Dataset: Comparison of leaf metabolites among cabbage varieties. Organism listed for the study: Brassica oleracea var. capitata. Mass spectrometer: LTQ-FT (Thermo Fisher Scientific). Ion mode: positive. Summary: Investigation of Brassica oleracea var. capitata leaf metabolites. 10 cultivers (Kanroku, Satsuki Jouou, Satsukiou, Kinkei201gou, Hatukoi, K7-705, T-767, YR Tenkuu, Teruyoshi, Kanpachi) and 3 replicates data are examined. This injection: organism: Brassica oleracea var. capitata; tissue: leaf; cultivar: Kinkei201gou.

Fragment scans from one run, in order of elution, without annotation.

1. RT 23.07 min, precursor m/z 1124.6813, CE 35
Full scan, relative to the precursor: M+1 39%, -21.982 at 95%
{"mass": [864.5732, 994.5768, 995.6924, 1037.6628, 1038.5697, 1065.6338, 1066.6307, 1095.6035, 1096.6224, 1105.6309, 1106.6077], "h": [2, 6, 6, 3, 3, 76, 100, 3, 4, 17, 26]}

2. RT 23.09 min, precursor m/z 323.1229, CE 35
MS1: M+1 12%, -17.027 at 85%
{"mass": [306.1786, 307.1606], "h": [100, 3]}

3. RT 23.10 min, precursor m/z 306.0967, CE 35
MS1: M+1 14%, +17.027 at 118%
{"mass": [130.1079], "h": [100]}

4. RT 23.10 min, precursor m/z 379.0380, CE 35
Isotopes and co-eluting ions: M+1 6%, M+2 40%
{"mass": [310.0095, 310.9856], "h": [32, 100]}

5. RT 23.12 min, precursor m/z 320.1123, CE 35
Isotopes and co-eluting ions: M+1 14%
{"mass": [130.1221, 242.1402, 254.1519, 260.0902, 270.0908, 272.1105, 278.8810, 284.0926, 302.1011], "h": [16, 61, 7, 40, 3, 11, 2, 6, 100]}

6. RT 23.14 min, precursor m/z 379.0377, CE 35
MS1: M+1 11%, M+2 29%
{"mass": [310.1431, 311.0212], "h": [41, 100]}

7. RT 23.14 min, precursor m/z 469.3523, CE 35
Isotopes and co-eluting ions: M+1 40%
{"mass": [163.1167, 219.2805, 283.0154, 306.1502, 323.3063, 340.0378, 347.6873, 387.0551, 425.2758, 433.2595, 451.2121, 452.2299, 454.3587, 458.1901], "h": [14, 15, 23, 12, 12, 100, 10, 18, 13, 17, 89, 18, 10, 19]}

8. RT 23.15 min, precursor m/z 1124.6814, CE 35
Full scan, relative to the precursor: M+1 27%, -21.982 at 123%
{"mass": [994.5587, 995.6113, 1037.9709, 1038.7039, 1062.6885, 1065.5854, 1066.6051, 1067.6183, 1096.7349, 1105.7944, 1106.6312], "h": [3, 6, 3, 3, 2, 35, 100, 2, 4, 10, 25]}

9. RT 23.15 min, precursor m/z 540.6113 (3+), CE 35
{"mass": [261.9867, 314.2583, 350.5367, 469.4698, 490.9396, 491.7609, 495.2609, 496.1791, 497.7244, 498.3445, 522.3438, 736.3038, 737.5411, 745.9135], "h": [42, 44, 40, 63, 47, 100, 45, 81, 60, 47, 55, 88, 55, 69]}

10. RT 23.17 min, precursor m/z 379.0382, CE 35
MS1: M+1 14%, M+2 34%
{"mass": [309.9866, 311.0127], "h": [30, 100]}

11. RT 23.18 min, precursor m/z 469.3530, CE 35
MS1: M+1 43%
{"mass": [211.1877, 307.0825, 319.7713, 323.3231, 339.9744, 357.2770, 395.7501, 415.3914, 420.7625, 433.0311, 447.9199, 451.1870, 452.3051, 460.3488], "h": [20, 31, 23, 53, 70, 16, 21, 16, 35, 22, 19, 100, 22, 22]}

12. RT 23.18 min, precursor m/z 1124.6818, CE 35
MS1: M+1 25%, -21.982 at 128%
{"mass": [994.6565, 995.6165, 1037.6986, 1038.6769, 1065.6302, 1066.6306, 1095.5781, 1096.7493, 1105.6273, 1106.6121], "h": [4, 7, 3, 4, 69, 100, 2, 3, 16, 27]}

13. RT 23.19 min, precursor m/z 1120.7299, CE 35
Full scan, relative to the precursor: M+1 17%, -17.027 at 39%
{"mass": [490.7125, 638.2030, 765.3442, 858.2177, 877.8811, 890.0508, 964.6155, 990.1523, 1007.4609, 1010.4645, 1077.6721, 1084.2314, 1093.5927, 1106.3427], "h": [36, 49, 27, 43, 46, 100, 51, 63, 30, 43, 30, 31, 65, 37]}

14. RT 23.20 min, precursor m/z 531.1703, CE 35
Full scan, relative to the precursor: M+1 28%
{"mass": [175.1519, 207.0953, 225.0461, 291.1509, 351.0704, 369.0521], "h": [14, 97, 2, 3, 35, 100]}

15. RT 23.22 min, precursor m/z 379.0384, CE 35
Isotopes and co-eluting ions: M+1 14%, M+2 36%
{"mass": [309.9788, 310.9806], "h": [31, 100]}

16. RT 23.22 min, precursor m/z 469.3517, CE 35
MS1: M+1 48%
{"mass": [263.0043, 287.0980, 288.2723, 331.2358, 339.9525, 360.8422, 388.3701, 408.1521, 413.3473, 433.3486, 441.2484, 451.2917, 452.1906, 457.1427], "h": [19, 41, 23, 20, 74, 26, 23, 25, 70, 53, 25, 45, 100, 49]}

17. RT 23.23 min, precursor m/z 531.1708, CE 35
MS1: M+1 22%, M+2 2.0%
{"mass": [175.0412, 207.0490, 225.0901, 291.1650, 351.0385, 368.9921], "h": [14, 100, 2, 3, 38, 100]}

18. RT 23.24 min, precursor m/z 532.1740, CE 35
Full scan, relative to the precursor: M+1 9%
{"mass": [175.0828, 176.1012, 207.0712, 208.0846, 225.0763, 226.1381, 292.1442, 351.1502, 352.1605, 369.1360, 370.0554], "h": [8, 5, 85, 60, 2, 3, 3, 15, 39, 52, 100]}

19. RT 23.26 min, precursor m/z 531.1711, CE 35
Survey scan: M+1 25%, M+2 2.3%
{"mass": [175.0632, 207.0985, 291.1850, 351.0337, 369.0206], "h": [16, 96, 3, 33, 100]}

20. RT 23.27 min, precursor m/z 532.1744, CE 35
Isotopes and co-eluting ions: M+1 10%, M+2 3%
{"mass": [175.0276, 176.1205, 207.0629, 208.1445, 225.0859, 350.9714, 352.0251, 369.0068, 370.1250], "h": [8, 6, 76, 50, 4, 13, 38, 35, 100]}

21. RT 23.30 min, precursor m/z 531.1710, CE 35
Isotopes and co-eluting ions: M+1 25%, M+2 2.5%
{"mass": [175.1069, 207.1816, 225.1153, 291.1041, 351.1609, 368.9943], "h": [16, 100, 2, 3, 34, 100]}

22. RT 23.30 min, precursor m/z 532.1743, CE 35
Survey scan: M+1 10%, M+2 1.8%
{"mass": [175.1834, 176.1890, 207.0994, 208.1691, 292.1327, 334.2999, 351.0273, 352.0438, 369.0615, 370.0151], "h": [10, 5, 92, 53, 3, 2, 15, 38, 41, 100]}

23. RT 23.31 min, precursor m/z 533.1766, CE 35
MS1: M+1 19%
{"mass": [175.1747, 176.1033, 207.0957, 208.0653, 209.1031, 350.9650, 352.0820, 353.0719, 369.0048, 370.0795, 371.1014], "h": [12, 6, 89, 43, 38, 14, 11, 33, 39, 37, 100]}

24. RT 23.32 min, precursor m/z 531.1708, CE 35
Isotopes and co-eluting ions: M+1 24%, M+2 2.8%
{"mass": [175.1371, 207.0682, 225.1648, 291.1778, 351.0002, 369.0012], "h": [16, 99, 2, 3, 34, 100]}

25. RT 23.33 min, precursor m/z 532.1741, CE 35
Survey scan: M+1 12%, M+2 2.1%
{"mass": [175.1189, 176.1548, 207.1047, 208.0993, 225.0143, 292.1894, 351.1154, 352.1192, 369.1412, 370.0101], "h": [10, 6, 90, 59, 2, 4, 19, 29, 58, 100]}

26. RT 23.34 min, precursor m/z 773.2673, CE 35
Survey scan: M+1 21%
{"mass": [291.2582, 352.3958, 368.8887, 370.0479, 531.0615, 532.0248, 548.7363, 623.2087, 626.4411, 661.8777, 674.2523, 684.0699, 728.3511, 737.8914], "h": [5, 9, 23, 29, 82, 100, 6, 8, 12, 9, 13, 5, 5, 12]}

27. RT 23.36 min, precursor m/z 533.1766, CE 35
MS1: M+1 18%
{"mass": [175.0230, 176.1077, 207.0704, 208.0705, 209.0891, 225.0742, 293.1351, 350.9097, 352.0614, 353.1331, 368.9227, 370.0516, 371.1451], "h": [12, 5, 94, 33, 38, 3, 3, 10, 12, 40, 36, 33, 100]}

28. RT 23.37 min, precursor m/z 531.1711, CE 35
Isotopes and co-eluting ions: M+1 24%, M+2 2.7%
{"mass": [175.1385, 207.1329, 291.0643, 351.0906, 369.0289], "h": [16, 100, 2, 36, 96]}

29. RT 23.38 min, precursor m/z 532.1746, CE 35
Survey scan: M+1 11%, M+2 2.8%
{"mass": [175.0440, 176.0667, 207.0608, 208.0791, 292.0727, 350.9987, 352.1021, 369.1662, 370.1317], "h": [14, 4, 80, 53, 2, 16, 31, 47, 100]}

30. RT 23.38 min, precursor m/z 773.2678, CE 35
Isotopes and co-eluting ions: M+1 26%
{"mass": [236.8083, 351.1378, 369.4513, 384.2209, 446.8613, 466.2591, 472.0693, 485.9037, 530.9579, 532.0627, 591.2850, 653.5888, 739.2092, 755.4346], "h": [29, 24, 17, 20, 20, 19, 38, 9, 23, 100, 24, 13, 16, 28]}
